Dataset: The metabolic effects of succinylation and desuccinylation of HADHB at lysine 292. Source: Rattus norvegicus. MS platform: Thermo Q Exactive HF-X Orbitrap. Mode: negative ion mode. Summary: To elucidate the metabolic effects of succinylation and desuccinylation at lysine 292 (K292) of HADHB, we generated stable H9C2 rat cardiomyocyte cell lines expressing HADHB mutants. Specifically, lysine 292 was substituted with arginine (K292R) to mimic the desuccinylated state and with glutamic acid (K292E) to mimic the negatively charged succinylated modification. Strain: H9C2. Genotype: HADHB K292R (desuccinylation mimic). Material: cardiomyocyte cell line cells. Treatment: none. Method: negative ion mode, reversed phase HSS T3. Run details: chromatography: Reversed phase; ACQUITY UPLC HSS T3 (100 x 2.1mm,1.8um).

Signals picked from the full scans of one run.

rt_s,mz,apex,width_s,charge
122,107.024,6.3e5,28,-
122,108.019,5.7e5,20,-
123,276.061,3.9e6,9,1
123,109.040,2.6e6,14,-
123,495.102,1.5e6,14,-
123,95.024,1.2e6,61,-
123,337.041,1.1e6,7,-
123,675.091,1.1e6,7,-
123,91.029,1.0e6,3,-
123,396.020,1.0e6,9,-
123,99.019,7.9e5,8,-
123,136.051,7.7e5,9,-
123,282.456,5.1e5,26,-
123,97.065,4.9e5,21,-
123,165.031,4.2e5,11,-
124,254.080,5.7e6,8,1
124,300.107,3.9e6,8,1
124,338.062,3.8e6,8,1
124,146.081,2.4e6,8,-
124,458.020,8.7e5,7,-
124,436.039,7.7e5,7,-
124,437.214,5.3e5,4,-
124,334.020,4.9e5,7,-
124,442.050,4.4e5,4,-
124,118.040,4.4e5,12,-
124,257.239,4.3e5,13,-
124,261.961,7.9e5,47,-
124,136.099,5.5e5,22,-
124,647.929,5.4e5,28,-
124,170.045,4.7e5,32,-
124,93.033,4.4e5,17,-
125,148.979,4.6e5,24,-
125,178.981,4.5e5,5,-
125,210.928,4.0e5,22,-
126,110.035,7.2e5,26,-
127,252.490,3.2e6,49,-
127,547.958,2.3e6,46,-
127,210.909,5.5e5,13,-
127,234.975,4.1e5,18,-
127,194.038,4.0e5,4,-
128,625.948,4.7e5,7,-
128,330.167,4.1e5,4,-
129,524.929,1.2e6,61,-
130,301.943,6.5e5,8,-
130,158.126,4.8e5,42,-
130,159.893,4.6e5,27,-
130,390.133,1.1e6,8,-
130,143.020,5.5e5,45,-
130,94.980,4.6e5,13,-
131,132.048,7.5e5,10,-
131,470.141,6.7e5,6,-
132,180.015,1.6e6,7,-
132,410.074,8.3e5,13,-
132,282.251,6.1e5,20,-
132,187.001,4.2e5,7,-
132,119.024,4.1e5,6,-
132,199.007,4.0e5,6,-
133,144.065,1.1e6,27,-
133,348.075,9.1e5,9,-
133,155.045,8.9e5,11,-
133,196.894,5.2e5,8,-
133,454.123,5.0e5,7,-
133,179.038,5.7e6,15,1
134,197.049,2.0e6,15,-
134,324.030,9.9e5,9,-
134,327.066,9.2e5,5,-
134,383.507,8.1e5,9,-
134,305.085,6.9e5,7,-
134,500.227,6.6e5,4,-
134,240.103,6.1e5,6,-
134,144.029,5.6e5,17,-
134,114.026,4.0e5,12,-
135,121.081,5.5e6,5,-
135,386.032,2.8e6,9,-
135,230.095,2.6e6,8,-
135,146.090,2.5e6,5,-
135,99.008,1.7e6,176,-
135,559.177,1.4e6,5,-
135,448.031,1.3e6,7,-
135,371.994,1.1e6,7,-
135,224.108,9.9e5,6,-
135,326.027,9.7e5,6,-
135,269.211,9.3e5,118,-
135,357.516,8.8e5,3,-
135,297.945,7.2e5,55,-
135,521.217,7.0e5,5,-
135,80.964,5.6e5,15,-
135,154.919,5.3e5,6,-
135,180.989,4.5e5,6,-
135,443.989,4.3e5,7,-
136,239.059,3.7e6,7,1
136,497.173,1.9e6,5,-
136,438.208,1.7e6,6,-
136,372.120,1.4e6,12,-
136,416.229,1.4e6,3,-
136,176.038,1.2e6,13,-
136,282.047,9.3e5,7,-
136,206.100,8.9e5,7,-
136,289.111,8.2e5,7,-
136,388.029,8.1e5,9,-
136,499.172,7.7e5,4,-
136,554.144,7.6e5,6,-
136,426.053,6.3e5,16,-
136,312.099,6.1e5,13,-
136,243.083,6.1e5,7,-
136,162.108,6.0e5,6,-
136,507.991,5.8e5,39,-
136,189.076,4.5e5,12,-
136,116.050,4.2e6,7,-
136,301.058,3.4e6,6,-
136,229.214,1.5e6,174,-
136,492.142,1.5e6,4,-
136,147.096,1.1e6,6,-
136,320.127,1.0e6,9,-
136,265.065,1.0e6,7,-
136,579.024,7.0e5,25,-
136,187.061,6.8e5,57,-
136,164.123,6.5e5,8,-
136,152.001,5.8e5,54,-
136,184.061,5.6e5,52,-
137,261.041,5.3e6,7,1
137,323.041,4.2e6,7,-
137,429.159,1.3e6,2,-
137,142.065,1.3e6,6,-
137,225.063,1.1e6,9,-
137,380.998,8.0e5,8,-
137,219.076,6.2e5,6,-
137,143.020,5.9e5,5,-
137,153.019,4.6e5,10,-
138,83.024,5.7e6,10,-
138,285.085,5.1e6,6,1
138,133.050,6.9e5,24,-
138,149.076,6.5e5,10,-
138,367.088,5.5e5,4,-
138,161.081,5.4e5,11,-
138,320.994,5.0e5,5,-
139,318.997,6.7e5,10,-
139,177.040,6.3e5,102,-
139,201.076,5.5e5,15,-
139,174.022,1.4e6,10,-
139,282.966,1.1e6,13,-
139,338.047,6.0e5,20,-
140,424.103,8.3e5,6,-
140,272.441,8.1e5,18,-
140,410.563,4.9e5,16,-
140,595.890,4.7e5,46,-
140,175.061,4.7e5,18,-
141,408.091,4.0e6,7,1
141,407.154,1.1e6,5,-
141,431.131,7.2e5,8,-
141,399.993,6.7e5,5,-
141,430.072,6.5e5,6,-
141,310.045,6.4e5,7,-
141,234.869,4.6e5,7,-
142,319.989,1.7e6,7,-
142,174.059,1.7e6,5,-
142,429.134,1.6e6,7,-
142,392.120,1.6e6,21,1
142,259.985,1.1e6,4,-
142,375.950,9.2e5,7,-
142,238.003,7.2e5,5,-
142,334.843,5.2e5,8,-
142,364.036,4.4e5,4,-
142,234.008,4.8e6,5,-
142,296.008,4.7e6,6,1
142,145.050,4.0e6,15,1
142,419.052,4.0e6,4,1
142,236.006,3.1e6,6,-
142,162.055,2.7e6,5,-
142,397.072,1.0e6,4,-
142,377.945,6.6e5,4,-
142,294.019,6.5e5,3,-
142,399.071,6.2e5,3,-
142,199.019,5.5e5,18,-
142,199.059,5.2e5,31,-
142,378.467,4.5e5,4,-
143,181.006,4.5e6,6,1
143,362.039,1.3e6,7,-
143,319.096,6.8e5,7,-
143,331.020,5.8e5,10,-
143,140.034,5.1e5,53,-
143,316.953,4.7e5,9,-
143,173.045,4.4e5,10,-
143,103.002,4.0e5,10,-
144,240.977,2.7e6,32,-
144,482.960,2.0e6,37,-
144,189.076,7.6e5,7,-
144,82.029,7.5e5,17,-
144,85.003,6.4e5,10,-
144,136.051,5.4e5,10,-
144,394.844,4.2e5,8,-
144,181.050,5.7e6,10,1
144,492.699,5.5e6,4,2
144,259.130,3.9e6,8,1
144,143.034,1.7e6,176,-
144,342.566,1.1e6,7,-
144,414.588,7.8e5,6,-
144,163.039,4.3e5,7,-
145,297.443,3.9e6,76,-
145,728.155,1.8e6,7,1
145,535.872,1.0e6,25,-
145,183.077,1.0e6,7,-
145,281.112,6.3e5,7,-
145,113.034,4.9e5,4,-
145,286.944,4.9e5,10,-
145,156.894,4.7e5,18,-
146,271.939,3.4e6,48,-
146,363.571,1.6e6,5,2
146,129.065,1.5e6,5,-
146,383.052,1.1e6,25,-
146,569.774,9.6e5,3,-
146,136.099,4.4e5,101,-
147,217.064,3.4e6,5,-
147,129.059,2.9e6,8,-
147,119.038,8.2e5,10,-
147,85.065,6.8e5,8,-
147,155.045,5.0e5,10,-
147,176.038,4.4e5,5,-
147,148.979,4.0e5,14,-
147,449.184,3.3e6,7,2
147,899.374,8.1e5,6,-
147,173.117,4.7e5,16,-
147,193.016,4.3e5,5,-
147,462.114,4.1e5,5,-
147,171.077,4.1e5,7,-
148,535.087,1.9e6,15,1
148,271.443,5.6e5,13,-
148,276.438,4.8e5,11,-
148,240.081,4.0e5,8,-
149,219.563,3.3e6,6,2
149,440.131,2.2e6,6,1
149,190.053,1.6e6,10,-
149,504.944,1.0e6,26,-
149,184.885,6.8e5,65,-
149,234.158,4.2e5,8,-
150,382.550,4.1e6,28,1
150,301.943,4.9e5,14,-
150,387.027,4.9e5,40,-
150,228.041,7.5e5,5,-
150,210.909,6.4e5,93,-
150,240.484,6.1e5,17,-
150,155.034,5.4e5,51,-
151,202.996,2.3e6,6,-
151,535.081,2.2e6,19,2
151,168.019,1.6e6,8,-
151,169.016,1.3e6,5,-
151,204.993,9.5e5,8,-
151,198.975,8.3e5,44,-
151,150.988,6.9e5,9,-
151,170.045,4.9e5,38,-
151,229.037,4.7e5,5,-
152,171.012,3.0e6,7,-
152,149.009,2.1e6,8,-
152,305.022,1.5e6,50,-
152,94.980,4.9e5,16,-
152,126.030,4.8e5,10,-
153,170.833,5.8e5,14,-
153,276.884,5.5e5,36,-
153,162.838,3.2e6,99,-
153,223.018,3.1e6,105,-
153,127.039,2.8e6,18,1
153,784.146,1.9e6,7,-
153,576.914,7.1e5,15,-
153,83.049,6.4e5,22,-
153,79.956,4.4e5,14,-
154,391.570,1.4e6,6,-
154,316.421,9.5e5,8,-
154,298.930,6.9e5,30,-
154,452.116,5.7e5,7,-
154,544.886,5.4e5,23,-
154,205.053,5.1e5,8,-
155,122.024,1.1e6,87,-
155,208.982,8.2e5,101,-
155,327.934,5.8e5,32,-
155,196.047,4.4e5,32,-
155,110.898,4.0e5,25,-
156,149.046,9.3e5,134,-
156,189.011,9.0e5,12,-
156,186.865,4.9e5,47,-
156,234.869,4.3e5,19,-
156,165.030,4.3e5,12,-
156,640.905,4.2e5,17,-
157,211.058,3.8e6,9,1
157,249.014,1.3e6,8,-
157,111.044,7.1e5,25,-
157,391.064,6.8e5,14,-
157,258.913,6.7e5,29,-
157,127.014,6.3e5,131,-
157,209.989,6.1e5,8,-
157,366.079,4.2e5,5,-
157,129.440,4.1e5,5,-
157,187.014,2.0e6,9,-
157,236.041,6.2e5,5,-
157,144.044,4.6e5,15,-
157,156.029,4.2e5,30,-
158,101.060,3.1e6,17,-
158,314.979,5.6e5,49,-
158,150.886,5.5e5,29,-
158,152.883,5.0e5,58,-
158,201.113,4.9e5,8,-
158,299.005,4.7e5,10,-
159,434.131,2.6e6,11,-
159,119.946,8.7e5,79,-
159,282.956,7.5e5,26,-
159,199.804,5.2e5,17,-
159,448.003,5.1e5,44,-
159,394.845,4.0e5,14,-
160,106.040,4.7e6,12,-
160,390.562,2.2e6,8,-
160,124.039,1.4e6,159,-
160,153.022,9.6e5,6,-
160,110.035,6.9e5,29,-
160,122.035,6.1e5,4,-
160,126.030,6.0e5,7,-
160,782.133,5.6e5,15,-
160,180.989,4.8e5,19,-
160,503.959,4.5e5,10,-
160,140.045,4.3e5,4,-
160,112.051,5.2e6,339,-
160,260.976,1.6e6,66,-
160,309.457,5.5e5,25,-
160,272.940,4.1e5,12,-
160,107.035,4.0e5,8,-
161,296.082,5.2e6,5,1
161,394.057,1.6e6,6,-
161,273.055,8.0e5,6,-
161,386.114,5.3e5,5,-
162,577.278,7.3e5,6,-
162,359.077,6.2e5,6,-
162,169.050,6.2e5,40,-
162,180.066,4.7e5,65,-
162,241.478,4.5e5,8,-
162,156.894,4.4e5,43,-
162,160.061,4.1e5,36,-
163,403.555,4.4e6,23,-
163,199.018,4.4e5,9,-
163,148.979,4.3e5,8,-
163,149.076,4.7e5,35,-
164,169.833,4.9e5,17,-
164,316.187,4.5e5,4,-
165,219.107,1.1e6,6,-
165,188.092,1.0e6,8,-
165,138.055,9.2e5,7,-
165,300.193,6.3e5,5,-
165,385.154,5.3e5,6,-
166,771.316,1.2e6,6,1
166,172.097,5.3e5,7,-
167,422.105,8.1e5,5,-
167,107.024,6.6e5,20,-
167,399.568,5.9e5,6,-
167,455.072,5.1e5,13,-
167,194.988,4.4e5,10,-
169,236.931,8.5e5,48,-
169,113.034,6.0e5,17,-
169,148.051,4.9e5,12,-
169,454.572,1.3e6,19,-
169,252.101,7.0e5,6,-
170,404.055,1.6e6,19,2
170,218.103,1.2e6,12,-
170,638.421,6.6e5,5,-
170,422.159,5.2e5,13,-
170,426.130,4.7e5,11,-
170,141.029,4.7e5,11,-
171,196.010,1.3e6,6,-
171,96.977,8.1e5,4,-
171,361.164,5.1e5,5,-
172,404.148,3.1e6,13,1
172,157.050,2.9e6,9,-
172,243.171,7.6e5,6,-
172,136.862,7.2e5,100,-
172,370.579,5.0e5,4,-
172,154.919,4.1e5,10,-
172,199.071,4.0e5,8,-
173,186.883,4.6e5,23,-
174,201.076,9.5e5,19,-
174,180.989,5.3e5,62,-
174,199.019,4.2e5,40,-
175,183.027,4.6e5,38,-
175,208.930,1.2e6,102,-
175,440.061,6.0e5,6,-
176,241.216,1.3e6,115,-
176,188.038,1.1e6,7,-
176,352.130,5.1e5,5,-
177,203.092,8.2e5,6,-
177,136.033,4.6e5,23,-
178,96.962,9.2e5,17,-
178,159.065,4.6e6,9,-
178,260.096,1.5e6,6,-
179,178.051,3.5e6,8,-
179,280.980,6.3e5,47,-
179,604.357,6.1e5,5,2
179,124.051,5.3e5,35,-
179,82.029,4.7e5,8,-
181,143.020,5.5e5,43,-
181,194.988,4.2e5,63,-
181,141.055,1.3e6,35,-
181,429.234,1.1e6,7,-
181,252.088,9.0e5,7,-
181,109.028,8.7e5,10,-
181,405.188,7.6e5,5,-
